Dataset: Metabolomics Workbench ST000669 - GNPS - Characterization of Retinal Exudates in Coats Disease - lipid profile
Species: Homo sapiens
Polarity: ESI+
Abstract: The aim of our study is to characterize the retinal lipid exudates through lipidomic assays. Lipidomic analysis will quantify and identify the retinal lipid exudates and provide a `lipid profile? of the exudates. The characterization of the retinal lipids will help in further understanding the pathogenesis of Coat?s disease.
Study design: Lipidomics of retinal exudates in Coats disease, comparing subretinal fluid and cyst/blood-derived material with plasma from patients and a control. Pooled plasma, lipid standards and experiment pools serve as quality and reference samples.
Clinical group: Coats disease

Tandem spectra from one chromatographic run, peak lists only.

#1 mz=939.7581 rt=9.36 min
ProductMz,Abund
576.5066,25
577.5143,24
578.5202,46
601.5131,22
602.5208,42
616.4978,28
628.5356,24
640.4916,39
642.5135,21
666.5178,19
852.6808,24
904.7415,123
922.7521,281
939.7611,999

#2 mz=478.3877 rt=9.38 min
ProductMz,Abund
88.1132,999
162.9472,13
297.1238,18
298.1284,13
418.8316,19
427.8256,67
450.1949,41
460.1917,45
478.3878,380

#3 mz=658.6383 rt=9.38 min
ProductMz,Abund
161.1304,28
360.3507,156
369.3503,429
385.3501,26
403.1945,14
462.2000,102
462.2202,15
480.2125,16
522.2218,20
581.2338,47
638.5614,18
640.6257,999
641.5768,25
658.6317,58

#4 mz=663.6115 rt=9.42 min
ProductMz,Abund
135.1171,30
147.1170,40
161.1328,47
175.1484,25
179.1434,23
233.2272,19
243.2108,31
257.2263,19
259.2420,21
277.2167,167
287.2742,22
295.2269,236
369.3506,999
383.3306,19

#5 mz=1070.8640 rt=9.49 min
ProductMz,Abund
277.2169,96
295.2273,470
369.3526,668
663.5699,999
680.5979,135
1052.8929,11
1070.8716,215

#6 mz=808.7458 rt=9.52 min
ProductMz,Abund
88.1132,999
184.0739,129
495.4369,48
521.4543,110
535.4361,43
549.4879,282
577.5158,460
625.5121,70
625.5731,32
749.5064,62
749.5491,78
750.6236,69
790.7480,31
791.6689,44

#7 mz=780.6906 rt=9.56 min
ProductMz,Abund
59.0629,330
118.1228,195
223.0432,186
238.0453,217
369.3558,220
370.3639,150
474.3236,136
493.3351,208
597.4761,229
721.5048,168
727.6227,140
745.5945,337
745.6260,999
762.7496,144

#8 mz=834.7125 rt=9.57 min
ProductMz,Abund
88.1132,999
184.0719,71
444.3897,70
521.4569,104
523.4678,154
547.4705,123
549.4873,62
575.5042,803
577.5229,74
603.5352,416
651.5718,83
775.5878,83
817.6721,68
817.7024,103

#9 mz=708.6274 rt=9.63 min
ProductMz,Abund
295.2264,124
322.2413,34
367.3412,59
369.3508,592
370.3519,68
383.3285,30
411.3673,85
663.5613,49
673.5978,38
673.6472,41
690.7167,27
691.5744,47
691.6104,77
708.6262,999

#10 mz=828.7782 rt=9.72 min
ProductMz,Abund
184.0734,115
236.2375,36
262.2532,54
264.2691,158
507.4362,44
526.4991,59
528.5171,55
530.5304,117
548.5431,39
573.4958,35
599.5051,50
746.6240,53
810.7617,999
828.7767,307

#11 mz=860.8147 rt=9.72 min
ProductMz,Abund
59.0631,36
88.1132,185
547.4767,56
549.4873,999
551.5065,246
573.4869,73
575.5026,96
577.5170,196
587.4742,40
601.5154,157
603.5338,48
825.6902,33
843.7004,221
843.7682,33

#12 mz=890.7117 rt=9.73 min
ProductMz,Abund
277.2168,88
545.4592,30
569.4533,45
575.5074,38
577.5172,282
578.5146,32
579.5311,230
589.4810,361
591.4951,339
599.5038,21
603.5368,35
617.5135,592
855.7401,40
873.7523,999
